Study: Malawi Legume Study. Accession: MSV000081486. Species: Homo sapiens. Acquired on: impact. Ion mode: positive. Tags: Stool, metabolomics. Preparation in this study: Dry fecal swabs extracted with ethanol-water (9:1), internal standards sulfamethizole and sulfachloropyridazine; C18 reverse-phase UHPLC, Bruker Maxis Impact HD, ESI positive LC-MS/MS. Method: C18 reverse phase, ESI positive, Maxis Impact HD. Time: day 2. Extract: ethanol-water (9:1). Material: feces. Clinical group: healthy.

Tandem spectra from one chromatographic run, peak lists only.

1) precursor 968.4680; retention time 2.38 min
strong (>30%): 204.0887
medium (5-30%): 126.0570 138.0596 144.0675 168.0729 186.0791 203.1042 205.0520 268.1342 296.1588 351.1992 368.2072 387.1976 563.2841 581.2916 620.0916 682.3369 705.2941 733.4497 748.3702 765.3799 818.5796 866.4226 866.9213 867.4304 898.5874 955.8077 968.4669

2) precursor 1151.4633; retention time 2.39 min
strong (>30%): 168.0686 366.1398 1149.4934
medium (5-30%): 126.0567 138.0547 156.0921 186.0772 204.0892 222.0901 245.0852 290.8639 306.1631 342.9974 343.1676 383.2017 399.1885 486.1946 696.3140 784.3403 784.5676 856.3688 1003.4223 1004.4571 1041.1609 1087.0485 1110.5293 1147.6885 1151.4680

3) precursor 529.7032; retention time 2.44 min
strong (>30%): 456.6733 457.1730 529.7006
medium (5-30%): 138.0587 148.1115 168.0697 201.1293 204.0963 207.0711 270.0751 308.1030 318.1122 343.0956 349.1259 355.1523 369.0091 396.6592 405.6584 408.1472 415.0680 431.0955 433.6538 457.6914 458.6793 466.4884 466.7307 507.7716 523.2901

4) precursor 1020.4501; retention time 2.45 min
strong (>30%): 213.1264 1020.4550
medium (5-30%): 155.0905 159.0940 204.0894 214.1298 266.1236 270.1447 284.1041 301.1309 353.1781 366.1290 371.1931 394.1758 459.1960 504.2234 539.2673 551.2108 577.2620 594.1729 605.2546 654.1935 671.3084 761.0608 844.9432 874.4012 875.3973 876.3895

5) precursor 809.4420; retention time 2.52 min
strong (>30%): 215.1405 809.4447
medium (5-30%): 141.1010 171.1150 181.1021 199.0904 199.1165 201.1268 204.0884 216.1455 229.1161 255.1362 270.1454 323.1673 367.1640 367.2012 368.1171 368.2084 383.2308 396.0096 491.3340 546.2849 581.3216 582.3314 662.0928 662.3920 702.6222 735.9564

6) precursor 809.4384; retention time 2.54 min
strong (>30%): 215.1424 367.1996 809.4366
medium (5-30%): 153.0986 169.0992 171.1155 181.0500 181.0994 199.1073 201.1277 216.1481 229.1178 255.1158 274.0839 274.1147 292.1070 326.1768 339.2012 342.9435 383.2259 384.2338 397.2184 454.9455 464.9999 484.2806 581.2900 581.3309 595.3256

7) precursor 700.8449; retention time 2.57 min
strong (>30%): 138.0556 168.0685 186.0772 204.0874 366.1428 444.2456 670.4103
medium (5-30%): 126.0552 144.0677 159.0841 187.1460 199.1084 215.1313 229.1169 245.1575 246.1432 280.0479 354.0881 367.1213 368.1491 415.0332 426.2513 459.0810 490.6575 537.2277 644.0153 652.7799 699.1561

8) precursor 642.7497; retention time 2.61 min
strong (>30%): 642.7535
medium (5-30%): 75.0443 111.0483 130.0666 213.1264 362.7251 365.1192 393.9355 448.2700 452.9720 489.1408 498.2095 519.6311 569.7234 570.1782 570.2245 570.7357 571.2168 636.2719 640.3685
weak (<5%): 302.1170 337.1019 425.6571 438.6688 468.1393 512.1936 583.1051 631.1792

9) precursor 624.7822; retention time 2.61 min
strong (>30%): 622.0282
medium (5-30%): 75.0450 116.0722 126.0547 245.9404 477.9900 540.0081 550.7529 551.2524 623.0344
weak (<5%): 290.9290

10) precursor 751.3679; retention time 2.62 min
strong (>30%): 138.0567 168.0676 204.0889 366.1416
medium (5-30%): 126.0564 144.0688 181.0980 186.0784 199.1106 234.1099 294.1821 367.1442 426.2377 545.2938 546.2969 589.3152 670.3422 670.8358 751.3629
weak (<5%): 187.1477 205.0939 329.1884 366.0895 731.2673

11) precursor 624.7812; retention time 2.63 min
strong (>30%): 622.0295
medium (5-30%): 116.0723 126.0561 204.0882 477.9926 540.0044 550.7526 623.0341
weak (<5%): 75.0445 243.9423

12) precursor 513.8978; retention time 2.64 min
strong (>30%): 85.0292 91.0414 126.0567 127.0412 138.0567 168.0665 186.0757 199.1814 227.1738 260.0432
medium (5-30%): 86.0987 97.0302 139.0591 202.0904 242.0387 249.1078 272.1286 290.1042 322.1421 349.1527 365.6892 366.1354 390.1787 396.2052 422.1010 432.3022 478.1814 510.7449

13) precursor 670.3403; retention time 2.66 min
strong (>30%): 204.0877
medium (5-30%): 126.0547 138.0577 144.0675 168.0671 171.1163 179.0297 186.0843 187.0555 204.0503 206.0983 230.1385 239.1102 294.1823 342.7608 363.2081 366.1439 445.4626 452.6630 458.7002 499.2513 536.7511 545.2792 560.7886 566.6755 587.5227 621.7728 670.3403

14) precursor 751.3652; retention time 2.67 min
strong (>30%): 138.0555 204.0890 366.1359 545.2957
medium (5-30%): 126.0552 168.0644 181.0206 181.0955 186.0787 199.1116 245.1216 367.1471 368.1501 372.2415 424.1221 425.2767 441.1910 448.3434 449.2405 513.2554 528.2747 546.2985 589.3030 651.8993 653.5101 707.4384 715.3179 751.3575

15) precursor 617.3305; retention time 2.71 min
strong (>30%): 617.3327
medium (5-30%): 86.0966 187.1126 218.1397 233.0798 243.9424 246.9246 247.9355 252.1383 252.9370 267.9455 269.9421 289.9406 302.1660 316.1758 317.1617 371.1623 393.9714 395.9673 413.9720 455.9906 478.0010 484.2523 485.2550 496.7936 502.2711 540.0003 558.0194

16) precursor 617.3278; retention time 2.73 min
strong (>30%): 617.3329
medium (5-30%): 138.0558 187.1085 225.9327 227.9200 247.9362 254.0978 267.9403 269.9400 274.9318 292.9109 299.1419 316.1702 329.9564 331.9555 351.9604 385.1901 393.9764 411.9766 415.9757 457.9839 475.9980 477.9865 484.2570 502.2663 502.2891 539.9963 558.0114

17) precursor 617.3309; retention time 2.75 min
strong (>30%): 243.9420 245.9430 246.9230 290.9272 477.9985 540.0093 617.3272
medium (5-30%): 86.0985 247.9339 248.9171 266.9295 267.9396 269.9380 287.9518 289.9464 291.9353 298.1613 309.9555 316.1663 331.9541 367.1677 393.9683 412.7472 413.9764 455.9883 475.9879 502.2656 558.0190

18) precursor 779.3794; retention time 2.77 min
strong (>30%): 138.0571 168.0684 204.0886 366.1390 545.2947
medium (5-30%): 75.0445 126.0575 127.0600 213.1303 263.1072 305.1095 367.1402 427.8459 484.8636 497.5361 527.7831 541.4988 546.2917 558.0400 576.4378 601.0023 628.5776 658.3810 660.6407 707.8228 718.1742 724.4611 738.4676

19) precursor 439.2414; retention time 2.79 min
strong (>30%): 147.0457 204.1017 292.2016 439.2435
medium (5-30%): 86.1040 111.1273 113.0045 119.0489 147.0754 148.0480 155.1233 157.0898 205.1033 206.1097 221.1338 227.1770 231.0893 236.9030 255.0852 274.1982 275.1758 276.1832 293.0567 318.1842 341.1998 343.0576 373.9959 421.2082

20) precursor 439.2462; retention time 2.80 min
strong (>30%): 147.0449 204.1034 292.2034 439.2454
medium (5-30%): 119.0491 143.1232 148.0464 203.0971 205.1068 221.1317 251.9307 274.1899 275.1744 293.2086 318.1792 329.1977 367.0608 394.0017
weak (<5%): 203.1792 235.1423 240.0744 268.2107 278.0769 329.6840 378.8918 396.6608 413.1527 420.0286

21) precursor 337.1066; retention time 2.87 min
strong (>30%): 337.1053
medium (5-30%): 86.0973 120.0828 223.1092 233.1553 255.0747 261.1651 303.8857 323.0186
weak (<5%): 118.0008 119.0713 124.1171 155.0927 187.0412 209.1142 221.1831 226.9676 245.2327 258.9255 275.8777 281.0706 284.9090 289.1701 307.0615 311.1495 314.2175 319.1913 323.9366

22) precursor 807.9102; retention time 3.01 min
strong (>30%): 138.0568 204.0896 366.1399
medium (5-30%): 144.0691 168.0712 171.1173 181.0997 186.0778 199.1162 205.0879 227.1759 312.1958 340.2591 347.1813 367.1488 376.8450 427.7175 520.3542 528.2613 545.2951 546.2985 547.2806 618.0570 646.3559 651.4463 694.0568 726.8880 761.3048

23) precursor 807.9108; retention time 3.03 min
strong (>30%): 138.0568 204.0878 366.1392 367.1389 545.2944
medium (5-30%): 97.0320 126.0537 139.0585 144.0680 168.0667 186.0662 199.1803 200.1968 205.0931 227.1737 228.1378 312.1966 318.1392 416.1460 521.3575 546.2924 644.0075 646.3688 658.3730 727.3807 731.2798 747.6334 805.3776

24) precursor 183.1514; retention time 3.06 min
strong (>30%): 156.1402
medium (5-30%): 97.9695 113.9678 139.8517 141.9624 157.1472 159.9702 183.1507
weak (<5%): 157.0851

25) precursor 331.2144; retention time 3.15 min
strong (>30%): 331.2132
medium (5-30%): 98.9730 109.1020 110.1042 119.0928 133.1043 145.0505 149.0171 149.0598 153.0923 153.1342 205.0675 206.9689 215.0590 219.1142 230.9632 232.0121 241.1074 255.1122 256.1440 263.2153 271.1767 274.2207 283.1081 283.9023 308.9390 322.1996 329.1982

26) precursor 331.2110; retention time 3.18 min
strong (>30%): 331.2131
medium (5-30%): 97.0299 135.0485 149.0666 156.1126 157.0846 181.0782 204.9991 212.0850 220.9766 223.1507 225.0998 228.0709 231.1167 235.0900 243.0125 248.9735 254.9597 261.9717 265.0882 272.9494 280.1194 280.1732 303.9785 304.0094 319.0314 324.1730 329.1930

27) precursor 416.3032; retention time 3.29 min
strong (>30%): 416.3004
medium (5-30%): 84.0450 85.0332 89.0591 123.1170 134.0506 139.1070 140.0706 143.1031 147.1123 151.1134 167.1073 186.9296 219.1431 220.1769 227.9648 237.1856 244.0379 250.9371 287.1929 301.1750 312.0895 366.3600 367.0029 368.1075 379.1057 414.2510 414.2863

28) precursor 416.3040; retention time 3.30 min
strong (>30%): 416.3031
medium (5-30%): 123.1204 171.0757 185.1717 195.0596 196.1326 203.0264 220.1410 284.1337 291.1290 303.1841 309.1889 330.0040 332.2203 359.0511 369.0161 371.4369 381.9760 387.7163 406.1615 408.9408 414.2354 414.2826
weak (<5%): 158.1024 160.9265 253.0871 326.9523 345.1762

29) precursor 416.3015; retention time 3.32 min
strong (>30%): 416.3010
medium (5-30%): 89.0610 107.0868 109.0666 167.0188 175.1441 182.9969 193.1679 201.1300 224.9720 228.1493 235.0237 283.0538 294.0965 307.1371 316.2696 331.2273 337.2213 339.2196 347.0366 357.7172 409.1552 414.2798 414.3341
weak (<5%): 153.0733 195.1504 251.9509 270.8614

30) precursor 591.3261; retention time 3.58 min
strong (>30%): 343.1675 344.1653 591.3191
medium (5-30%): 164.0703 194.9222 211.1383 260.0772 261.0363 270.1419 270.3228 272.1504 288.9663 330.8457 355.0992 367.0852 393.0307 397.3060 417.1977 419.0661 433.4403 466.2368 469.5500 471.4411 500.2405 538.1937 548.3311 568.8425 589.2804

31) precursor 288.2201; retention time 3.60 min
strong (>30%): 85.0309 288.2185
medium (5-30%): 229.1442
weak (<5%): 84.9614 85.1042 128.9843 140.0662 144.1025 145.0082 151.0975 154.8857 158.9992 192.1108 202.0268 203.0629 206.0967 219.0167 238.1087 240.9143 247.1077 249.0868 250.9045 259.0303 263.0732 265.0271 265.0746 267.9585 268.1172

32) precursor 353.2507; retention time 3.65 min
strong (>30%): 353.2491
medium (5-30%): 117.0684 120.0826 155.0943 165.1016 172.0272 172.1248 175.1107 177.0279 181.1047 185.1316 197.0696 225.1592 226.1693 243.1410 246.1730 259.0579 259.9264 264.0002 274.1042 308.2173 313.1882 314.1285 317.9987 326.1335 329.8449 331.2194 335.2272

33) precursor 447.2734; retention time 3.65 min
strong (>30%): 447.2715
medium (5-30%): 119.0870 121.0679 145.0034 146.0482 148.1170 157.0155 161.1339 174.9411 177.0440 232.9307 302.0316 315.1127 332.9695 349.1642 378.0433 378.0950 391.0437 403.7202 408.2341 415.8892 431.3006 437.6557 441.7061
weak (<5%): 140.0721 149.1014 159.1208 210.9150

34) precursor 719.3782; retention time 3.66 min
strong (>30%): 204.0900
medium (5-30%): 96.0497 126.0555 138.0575 142.0489 159.1244 205.0878 222.1003 224.8483 226.1151 230.1648 235.0876 241.2117 245.0879 251.1149 325.2589 373.0774 432.1456 440.9957 491.7198 498.2935 503.3805 554.2430 579.2021 603.7764 626.4731 683.4987 695.3123

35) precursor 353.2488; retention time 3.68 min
strong (>30%): 353.2526
medium (5-30%): 107.0882 158.9288 175.1531 182.1063 185.1397 197.0894 197.1361 198.1476 225.1643 233.1275 245.1566 247.9827 254.0622 254.1079 256.7497 259.1679 262.9703 273.1459 279.0369 285.1956 299.9180 317.2255 321.1066 330.1007 331.1237 335.2408 351.6775

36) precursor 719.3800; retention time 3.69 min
strong (>30%): 204.0882
medium (5-30%): 126.0501 127.0564 167.0685 168.0691 205.0928 248.0799 314.9645 407.4378 446.0845 449.6571 486.7404 488.1243 524.6788 528.0223 541.8287 547.4170 558.3654 559.5855 581.6453 586.9977 605.3385 620.1828 620.5396 625.1228 658.1859 665.0054 698.2254

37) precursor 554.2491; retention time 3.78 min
strong (>30%): 554.2512
medium (5-30%): 89.0566 136.9183 145.0952 155.0992 157.0132 175.1535 207.0367 210.1179 240.8879 245.1475 289.0798 299.1470 311.0959 341.1916 343.0005 345.8403 354.0551 376.1757 399.3214 404.1420 410.1416 435.2830 495.6822 500.2245 507.4130 518.2305 519.2304

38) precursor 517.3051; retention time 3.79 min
strong (>30%): 462.2697 480.2740
medium (5-30%): 126.0215 171.1198 199.1491 208.0635 209.1356 213.1683 241.2000 293.2182 295.2487 299.1434 319.2451 337.2519 448.9216 463.2769 464.2753 488.0249 498.2818
weak (<5%): 218.0806 276.1659 317.2324 338.2596 368.1970 424.0851 480.7794 481.2682 500.3172

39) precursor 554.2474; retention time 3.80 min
strong (>30%): 554.2466
medium (5-30%): 89.0619 424.2259 435.1108 500.2192 515.0361 518.2195 519.2269 536.2380
weak (<5%): 124.0790 154.9338 199.1296 243.1564 285.2273 293.2189 323.4010 399.1744 429.0328 442.2221 443.0483 450.1270 455.2719 479.1641 483.5637 487.7316 500.4879 533.6446 536.3068

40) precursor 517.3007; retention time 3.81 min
strong (>30%): 337.2539 462.2669 463.2712 480.2793
medium (5-30%): 119.0823 126.0226 133.1021 143.0905 184.1194 189.1329 193.1307 208.0667 213.1646 227.1461 229.1593 241.1974 262.1166 295.2089 299.1416 338.2556 464.2714 481.2946 482.2828 498.2909
weak (<5%): 169.1314 187.1466 215.1429 406.8722

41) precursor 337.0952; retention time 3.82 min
strong (>30%): 99.9912 145.0510 169.0527 175.1461 184.9200 204.9612 217.1259 223.0499 232.0691 240.9666 243.0494 285.1257 293.0330 295.9062 296.1591 307.0717 308.0878 310.9100 316.0366 321.1364 324.1997 330.9159 331.2226 331.7506 335.2532

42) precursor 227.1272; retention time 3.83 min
strong (>30%): 227.1288
medium (5-30%): 105.9404 144.0604 146.9634 147.0123 170.0367 181.9500 182.9252 184.9781 204.9539 212.8985
weak (<5%): 212.7778

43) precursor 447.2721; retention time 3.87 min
strong (>30%): 447.2742
medium (5-30%): 89.0627 243.0945 288.9471 353.2516 371.2684 393.0854 445.3046
weak (<5%): 133.1050 152.0740 161.0814 246.1243 275.1493 295.2412 310.1470 313.2192 329.2271 330.0605 335.0282 353.0920 357.2362 363.1144 378.7308 389.2292 401.2977 416.0691 419.0842 440.9952

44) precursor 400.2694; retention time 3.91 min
strong (>30%): 398.3004 400.2699
medium (5-30%): 120.0830 153.9917 160.0865 200.9668 212.7865 214.8988 221.9406 228.1204 239.1222 269.9832 270.0898 281.1943 282.8988 289.1815 299.1374 329.0640 347.6983 352.9696 355.0556 365.9445 366.2885 379.1345 380.1641 380.3220 383.2975 398.2476

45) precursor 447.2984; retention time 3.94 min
strong (>30%): 447.2971
medium (5-30%): 412.1689 444.3477 445.2503
weak (<5%): 120.0851 134.9401 167.1082 200.1361 211.0880 237.1933 252.9400 254.0374 267.1179 303.0452 312.8939 321.1412 341.2248 342.0650 379.3036 382.3773 399.0834 400.3839 402.0475 409.9583 430.2762 431.2070 431.3145 442.0229

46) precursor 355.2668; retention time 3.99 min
strong (>30%): 355.2661
medium (5-30%): 81.0742 85.0314 95.0872 96.0919 105.0738 116.9330 119.0868 121.1032 133.1037 135.1158 137.1331 145.1011 159.1242 185.1178 190.0938 191.9731 211.1521 242.1764 244.9475 247.1724 253.1309 292.8961 302.1073 321.1484 330.1433 330.1668 342.7444

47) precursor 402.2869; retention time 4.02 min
strong (>30%): 402.2877
medium (5-30%): 85.0310 129.1034 155.1448 163.1528 181.1618 245.0466 333.2158 339.2245 351.2343 387.2332 400.2685
weak (<5%): 121.1001 125.0258 135.1193 138.9182 151.1216 154.0211 155.0818 165.0930 182.1104 211.1500 309.0372 343.2238 361.0592 388.1669 389.0923 397.8170

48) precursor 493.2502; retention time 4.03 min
strong (>30%): 447.2374 465.2506 466.2559
medium (5-30%): 147.1208 155.0914 171.1142 238.1650 251.0800 288.1476 338.2489 355.2735 356.2603 357.2773 377.2051 393.2189 411.2279 412.2314 429.2356 443.2654 447.8083 448.2010 448.2512 460.3057 467.2548 468.2527 471.0996 484.2751 488.2582

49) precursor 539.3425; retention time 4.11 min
strong (>30%): 337.2578 484.3020 502.3223 520.3246
medium (5-30%): 89.0638 130.0530 146.0979 147.1190 148.0630 157.1078 161.1340 175.1475 187.1480 199.1543 227.1469 228.1491 231.1058 239.1830 253.1849 295.2419 319.2470 339.2631 398.7789 436.2399 485.2990 499.5779 503.3370 521.3314

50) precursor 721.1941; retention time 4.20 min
strong (>30%): 89.0614 133.0878 177.1148
medium (5-30%): 102.0681 124.0821 143.0656 146.0964 155.0992 177.0908 186.0803 190.0059 190.1252 199.0971 199.1207 205.1449 219.1259 221.1402 301.1217 318.9400 321.0703 346.2489 431.2279 441.2824 506.7645 538.2595 571.2687 685.5374 703.3941

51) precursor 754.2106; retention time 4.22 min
strong (>30%): 89.0617 102.0695 133.0885 177.1145 199.1301 583.2561
medium (5-30%): 80.0564 111.0775 117.0932 124.0832 146.0885 155.0989 168.1090 178.1164 188.1037 221.1434 265.1700 271.1187 287.1426 297.1224 336.8496 339.1388 345.1805 353.2339 473.1562 571.3396 692.3452 741.2827
